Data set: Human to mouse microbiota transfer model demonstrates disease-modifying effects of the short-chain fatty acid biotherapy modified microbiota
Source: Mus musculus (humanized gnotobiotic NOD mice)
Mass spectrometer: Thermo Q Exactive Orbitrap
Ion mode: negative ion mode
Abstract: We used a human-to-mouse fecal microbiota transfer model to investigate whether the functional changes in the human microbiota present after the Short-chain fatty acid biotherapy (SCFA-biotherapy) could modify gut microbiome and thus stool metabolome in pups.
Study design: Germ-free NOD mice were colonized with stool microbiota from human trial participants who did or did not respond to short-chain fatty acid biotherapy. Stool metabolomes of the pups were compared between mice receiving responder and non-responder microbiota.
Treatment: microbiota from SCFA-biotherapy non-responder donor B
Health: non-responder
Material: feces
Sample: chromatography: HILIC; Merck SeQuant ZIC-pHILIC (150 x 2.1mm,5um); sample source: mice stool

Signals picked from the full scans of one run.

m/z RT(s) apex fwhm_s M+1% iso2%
322.2431 242 5.5e6 22 - -
282.1381 242 2.9e8 49 37 -
155.1076 242 2.4e7 18 19 -
566.2864 242 1.2e7 48 - -
609.5078 242 2.7e6 8 - -
279.2581 243 8.5e6 33 - -
279.1831 243 6.9e6 12 - -
289.6296 243 5.6e6 41 - -
297.1130 243 4.9e6 27 - -
287.2226 243 4.8e6 19 - -
281.2741 243 4.7e6 10 - -
291.1377 243 4.6e6 27 - -
281.1983 243 4.5e6 12 - -
556.3243 243 3.3e6 31 - -
330.1337 243 2.8e6 19 - -
283.6395 244 6.3e6 17 - -
453.2821 244 5.2e6 47 - -
436.2822 244 2.7e6 47 - -
565.2830 245 3.0e7 50 - -
187.0885 245 8.6e6 41 - -
375.1839 245 6.8e6 26 - -
331.2480 246 6.6e6 15 - -
456.3557 247 1.2e7 62 - -
311.2224 249 1.8e7 44 - -
315.1270 251 3.4e6 15 - -
634.5121 251 2.8e6 14 - -
403.2697 251 6.0e6 20 - -
339.1557 252 1.2e7 36 23 -
279.2827 252 1.1e7 9 - -
281.2993 252 5.3e6 8 - -
226.1120 252 4.9e6 9 - -
255.2769 252 3.0e6 11 - -
397.1873 252 3.0e6 11 - -
294.2153 252 2.7e6 6 - -
649.3440 255 3.5e6 22 - -
452.2777 256 1.9e7 47 - -
248.0923 256 2.7e6 12 - -
349.0018 257 9.0e6 49 22 -
455.3523 258 3.1e7 69 - -
355.2849 258 3.3e6 45 - -
313.1081 259 3.2e6 31 - -
403.2469 260 3.5e6 19 - -
333.0072 261 3.7e6 41 - -
295.1552 261 7.5e6 31 - -
279.2585 261 3.8e6 21 - -
504.3405 262 4.6e6 27 - -
257.0817 263 2.3e7 30 - -
445.1993 263 2.8e6 28 - -
472.3504 264 6.0e6 52 - -
279.2912 264 3.5e6 12 - -
295.6570 265 3.1e6 16 - -
290.1356 266 5.3e7 52 35 -
243.1710 266 9.0e6 14 - -
258.0851 266 4.6e6 26 - -
474.3660 266 3.8e6 46 - -
410.2275 267 3.0e6 33 - -
532.3013 267 2.8e6 26 - -
581.2780 268 5.5e6 56 - -
438.2619 269 2.6e7 39 24 -
489.3563 269 6.6e6 29 35 -
500.3094 270 6.1e6 33 - -
457.3676 271 1.5e7 56 35 -
424.2464 271 6.1e6 35 - -
487.3419 272 2.3e7 41 44 -
471.3469 272 1.8e7 54 - -
393.2274 272 4.4e6 33 - -
449.3263 272 3.2e6 25 - -
373.2590 272 3.1e6 47 - -
267.1333 273 3.2e6 49 - -
279.2830 273 2.9e6 14 - -
499.3060 275 1.8e7 31 - -
503.3369 275 1.4e7 33 - -
294.1479 275 4.6e6 23 54 -
277.1559 275 4.2e6 24 - -
473.3623 276 1.2e7 33 - -
391.2859 276 9.8e6 30 37 -
519.3310 276 8.0e6 18 34 -
514.2838 276 4.5e6 14 - -
589.3024 276 3.6e6 22 55 -
143.1076 276 3.4e6 14 - -
259.1618 276 3.1e6 14 - -
375.2745 276 2.8e6 12 - -
591.3167 276 2.8e6 28 - -
192.0626 276 2.8e6 7 - -
229.1553 278 8.2e6 8 - -
399.1914 278 6.6e6 8 - -
129.0556 278 5.3e6 7 - -
273.0767 279 9.6e6 8 20 -
227.1288 280 5.4e6 7 - -
385.2226 280 3.6e6 14 - -
300.1925 280 3.2e6 7 - -
583.2912 280 3.1e6 8 - -
407.2797 281 2.9e8 11 26 4
343.2122 281 6.4e7 6 21 -
249.1494 281 5.5e7 27 31 -
405.2642 281 3.5e7 17 29 -
637.3086 281 1.5e7 6 35 -
423.2747 281 1.4e7 7 25 -
329.2319 281 1.2e7 6 18 -
164.1130 281 1.2e7 5 18 -
327.2168 281 1.0e7 10 20 -
359.2069 281 9.5e6 7 19 -
409.2224 281 9.3e6 14 - -
540.2553 281 8.7e6 7 - -
427.2335 281 7.3e6 5 30 -
439.2081 281 7.0e6 11 28 -
405.2252 281 6.9e6 9 20 -
411.2379 281 5.8e6 10 32 -
186.0807 281 5.8e6 8 - -
341.1967 281 5.4e6 7 - -
263.1296 281 5.1e6 13 44 -
273.1705 281 4.7e6 5 - -
377.1970 281 4.6e6 11 - -
264.1380 281 4.2e6 6 - -
330.2030 281 4.2e6 13 29 -
163.1050 281 3.9e6 5 - -
183.1024 281 3.7e6 8 - -
225.1133 281 3.5e6 5 - -
458.2750 281 3.5e6 5 - -
373.1680 281 3.4e6 17 - -
128.0351 281 3.1e6 8 - -
271.1285 281 2.9e6 6 - -
283.1460 282 2.7e8 10 34 -
250.1574 282 5.8e7 5 30 -
567.2990 282 3.7e7 12 34 -
257.1473 282 3.4e7 5 28 -
501.3213 282 2.6e7 20 35 -
196.0938 282 2.3e7 6 20 -
305.1247 282 2.2e7 6 30 -
345.2283 282 1.5e7 6 19 -
171.1025 282 1.5e7 8 - -
291.1441 282 1.5e7 8 34 -
393.1950 282 1.4e7 6 25 -
210.1260 282 1.1e7 5 33 -
235.1174 282 1.1e7 5 21 -
242.1070 282 1.0e7 7 - -
194.0781 282 9.9e6 6 16 -
204.0912 282 9.7e6 5 25 -
421.2592 282 7.3e6 7 28 -
298.1328 282 7.3e6 8 36 -
234.1094 282 7.2e6 5 41 -
515.3012 282 6.4e6 6 32 -
409.1911 282 5.8e6 6 38 -
195.0855 282 5.6e6 7 - -
367.2120 282 4.2e6 12 - -
389.1639 282 3.7e6 8 - -
203.0835 282 3.5e6 5 - -
403.2030 282 3.4e6 7 - -
233.6048 282 3.3e6 5 - -
273.1352 282 3.2e6 7 - -
387.2377 282 3.1e6 10 - -
285.1705 282 2.9e6 5 - -
547.2781 282 2.7e6 5 - -
172.1107 283 7.8e6 5 19 -
391.1790 283 4.9e6 5 32 -
304.1171 283 3.8e6 5 - -
150.0973 283 3.4e6 6 - -
405.2257 295 5.2e6 9 - -
239.1287 296 3.4e6 25 - -
248.0925 296 3.2e6 32 25 -
343.2123 297 5.9e7 5 20 -
229.1554 297 1.3e7 6 14 -
427.2332 297 6.9e6 5 - -
330.2032 297 6.1e6 6 24 -
227.1291 297 6.1e6 6 - -
273.1706 297 4.5e6 6 - -
203.1287 297 4.0e6 5 - -
341.1965 297 3.8e6 6 25 -
393.2639 297 3.3e6 6 - -
273.1348 297 3.2e6 5 - -
385.2230 297 3.1e6 5 - -
378.2005 297 3.1e6 8 - -
244.1171 297 3.0e6 25 - -
485.2195 297 3.0e6 7 - -
238.1077 297 2.9e6 12 - -
383.2082 297 2.9e6 7 35 -
115.0763 297 2.9e6 6 - -
423.2747 298 2.0e7 7 28 -
540.2557 298 1.7e7 6 29 7
345.2285 298 1.6e7 6 21 -
637.3083 298 1.5e7 6 34 -
359.2069 298 1.4e7 6 18 -
517.3165 298 1.3e7 21 32 -
242.1070 298 1.3e7 7 36 -
196.0938 298 9.9e6 6 21 -
194.0781 298 9.6e6 5 28 -
172.1107 298 8.5e6 5 22 -
361.2229 298 7.1e6 21 - -
377.1968 298 6.8e6 6 - -
389.1643 298 5.7e6 5 39 -
389.1921 298 5.3e6 10 21 -
423.1772 298 4.4e6 7 24 -
349.1407 298 4.2e6 5 - -
300.1926 298 4.2e6 8 - -
295.1299 298 4.0e6 7 - -
391.2081 298 3.9e6 5 21 -
225.1134 298 3.7e6 6 - -
450.2249 298 3.5e6 7 29 -
357.1910 298 3.5e6 5 30 -
403.2022 298 3.3e6 7 - -
301.2014 298 3.3e6 5 - -
150.0973 298 3.3e6 5 - -
356.1826 298 3.0e6 22 - -
192.0625 298 3.0e6 7 - -
271.1546 298 2.9e6 7 - -
224.6087 298 2.7e6 6 - -
258.1548 298 3.7e7 19 34 -
505.7433 298 2.9e6 5 46 -
232.1139 298 2.8e6 6 - -
357.2142 298 2.7e6 8 - -
316.1870 299 3.0e6 14 - -
243.1147 313 3.7e7 35 29 -
286.1747 314 4.2e6 26 - -
487.2365 315 1.5e7 36 25 9
285.1705 317 2.2e7 25 - -
319.0741 317 3.7e6 27 - -
251.0559 318 3.6e6 99 - -
129.0556 319 6.7e6 18 7 -
257.1383 319 3.1e6 24 - -
399.1916 320 3.6e6 31 - -
182.0457 323 3.8e6 14 8 -
227.1288 328 7.3e6 52 - -
112.9855 329 3.3e6 57 - -
287.1862 332 1.3e7 43 - -
269.1392 332 3.2e6 35 - -
323.0768 333 4.3e6 59 21 -
287.1501 340 3.2e6 40 - -
101.0606 353 9.0e6 73 - -
264.0874 353 4.3e6 41 - -
282.1381 392 1.0e7 31 - -
282.6398 395 3.6e6 30 - -
253.0504 399 2.5e7 79 16 2
293.1756 448 3.0e6 41 - -
323.1242 449 3.7e6 22 33 -
281.1297 450 3.4e6 14 35 -
247.0685 451 4.4e6 13 26 -
114.9361 451 3.1e6 11 - -
305.1245 452 8.8e7 12 33 -
306.1240 452 9.8e6 7 34 -
186.0625 452 3.1e6 5 - -
179.0347 454 5.0e6 10 12 -
171.1025 454 2.8e6 15 - -
273.0767 455 2.9e7 10 17 -
451.3283 455 8.6e6 7 27 -
513.3288 455 6.3e6 8 35 -
237.1243 455 3.1e6 8 - -
487.3415 456 7.2e6 8 35 -
739.4972 456 4.0e6 7 47 -
677.4966 456 3.4e6 7 - -
253.0505 457 6.9e7 6 17 -
315.1237 457 6.1e7 8 19 -
232.0283 457 5.7e7 8 10 4
319.0743 457 2.8e7 8 28 -
242.1070 457 2.3e7 7 28 -
304.0690 457 1.6e7 8 31 -
225.1606 457 9.1e6 6 - -
194.0779 457 5.6e6 8 - -
181.0503 457 4.7e6 9 - -
196.0937 457 4.4e6 8 - -
347.1358 457 3.6e6 7 - -
301.0562 457 3.1e6 9 - -
502.3252 457 3.1e6 12 - -
325.0919 457 2.9e6 6 - -
241.0353 457 2.8e6 9 - -
269.0665 458 1.6e8 5 15 -
329.1028 458 3.2e7 6 16 -
438.2620 458 2.5e7 5 22 -
452.2778 458 1.4e7 5 23 -
231.1347 458 1.1e7 12 15 -
399.1913 458 1.0e7 5 25 -
288.0882 458 6.6e6 8 29 -
221.0454 458 4.9e6 5 - -
503.3365 458 4.3e6 11 39 -
325.1405 458 3.0e6 7 - -
209.0455 458 3.0e6 5 - -
210.1260 458 2.9e6 11 - -
513.1757 458 2.8e6 9 - -
407.2797 459 2.1e8 5 25 3
415.1869 459 1.1e8 5 27 5
282.1383 459 7.4e7 7 37 -
125.0355 459 5.9e7 5 4 6
239.0560 459 3.3e7 5 12 -
251.0559 459 2.5e7 5 11 -
121.0406 459 2.4e7 4 - -
303.1232 459 2.4e7 6 - -
423.2747 459 2.3e7 7 28 7
290.1361 459 2.0e7 9 35 -
343.2129 459 1.9e7 5 20 -
405.2644 459 1.7e7 4 22 -
241.0828 459 1.5e7 5 10 21
540.2558 459 1.3e7 7 23 -
495.1430 459 1.2e7 14 26 -
249.1495 459 1.1e7 5 33 -
637.3082 459 8.6e6 9 31 -
207.0902 459 8.2e6 5 21 -
233.1040 459 7.4e6 4 - -
291.1443 459 7.4e6 5 30 -
229.1552 459 7.1e6 4 - -
441.1457 459 6.9e6 5 - -
395.0979 459 6.7e6 5 - -
293.1503 459 6.5e6 5 - -
345.2281 459 5.7e6 5 - -
310.0927 459 5.6e6 5 - -
519.3311 459 5.5e6 5 - -
421.2588 459 5.5e6 5 19 -
565.2837 459 5.3e6 5 38 -
300.1927 459 4.8e6 5 - -
342.2645 459 4.8e6 5 - -
255.0178 459 4.5e6 11 - -
423.1774 459 4.3e6 10 - -
268.0829 459 4.3e6 5 - -
223.0612 459 4.3e6 7 - -
215.1398 459 4.1e6 5 - -
238.1080 459 4.0e6 5 - -
357.2140 459 4.0e6 5 - -
424.2465 459 3.9e6 5 - -
302.1719 459 3.6e6 7 - -
143.0348 459 3.6e6 5 - -
252.0875 459 3.4e6 7 - -
393.2639 459 3.4e6 6 - -
186.0768 459 3.4e6 9 - -
154.0621 459 3.3e6 5 - -
347.1136 459 3.3e6 6 - -
265.1193 459 3.2e6 8 - -
303.0880 459 3.2e6 8 - -
169.0505 459 3.1e6 9 - -
391.2851 459 3.0e6 5 - -
363.1782 459 3.0e6 13 - -
151.0399 459 3.0e6 9 - -
327.2177 459 3.0e6 4 - -
324.1088 459 3.0e6 7 - -
497.1801 459 2.9e6 6 - -
377.1952 459 2.8e6 5 - -
439.2071 459 2.8e6 5 - -
283.1461 459 8.7e7 5 43 -
101.0607 459 4.9e7 6 6 -
201.1243 459 4.4e7 7 12 -
121.0294 459 3.9e7 7 7 -
227.1288 459 3.5e7 8 14 -
285.1705 459 3.2e7 7 21 -
250.1573 459 2.7e7 10 26 -
271.0824 459 2.4e7 6 9 -
264.0875 459 2.1e7 7 14 -
517.3163 459 1.5e7 9 35 -
149.0277 459 1.2e7 6 - -
567.2986 459 1.1e7 5 30 -
501.3215 459 1.1e7 11 - -
117.0556 459 1.0e7 8 - -
195.0661 459 9.2e6 7 - -
135.0450 459 8.5e6 6 - -
287.0772 459 7.8e6 11 - -
361.2228 459 7.8e6 6 20 -
257.1484 459 6.8e6 13 49 -
91.0552 459 6.8e6 5 - -
307.0711 459 6.3e6 6 28 -
256.1190 459 5.8e6 7 - -
359.2072 459 5.8e6 6 - -
298.1325 459 5.4e6 4 - -
294.0980 459 5.3e6 8 - -
311.1037 459 5.1e6 6 - -
115.0399 459 5.1e6 5 - -
375.1776 459 4.8e6 8 - -
389.1920 459 4.6e6 7 - -
190.0544 459 4.5e6 7 - -
128.0352 459 4.3e6 5 - -
188.0352 459 4.1e6 7 - -
113.0242 459 4.0e6 5 - -
235.1078 459 4.0e6 5 - -
304.1324 459 3.9e6 8 - -
224.0928 459 3.9e6 6 - -
225.0769 459 3.9e6 6 - -
172.1104 459 3.8e6 7 - -
304.1168 459 3.8e6 5 59 -
222.0909 459 3.8e6 8 - -
235.1181 459 3.7e6 12 - -
467.1932 459 3.4e6 7 - -
381.2276 459 3.4e6 7 - -
273.1347 459 3.3e6 5 - -
158.0822 459 3.3e6 6 - -
367.2118 459 3.2e6 9 - -
211.0612 459 3.1e6 8 - -
240.0878 459 3.1e6 6 - -
259.1299 459 3.0e6 7 - -
621.2664 459 3.0e6 5 - -
270.0975 459 2.9e6 10 - -
195.0858 459 2.9e6 5 - -
161.0818 459 2.8e6 10 - -
272.1614 459 2.8e6 7 - -
224.6087 459 2.8e6 6 - -
263.0707 459 2.8e6 6 - -
289.1282 459 2.8e6 11 - -
263.1292 459 2.8e6 5 - -
316.1874 459 2.8e6 5 - -
258.1548 460 5.4e7 8 35 -
287.1862 460 4.8e7 8 19 -
267.0509 460 9.0e6 9 - -
198.0406 460 7.2e6 8 - -
257.0670 460 7.2e6 8 - -
184.0613 460 7.0e6 10 - -
323.0762 460 6.3e6 12 - -
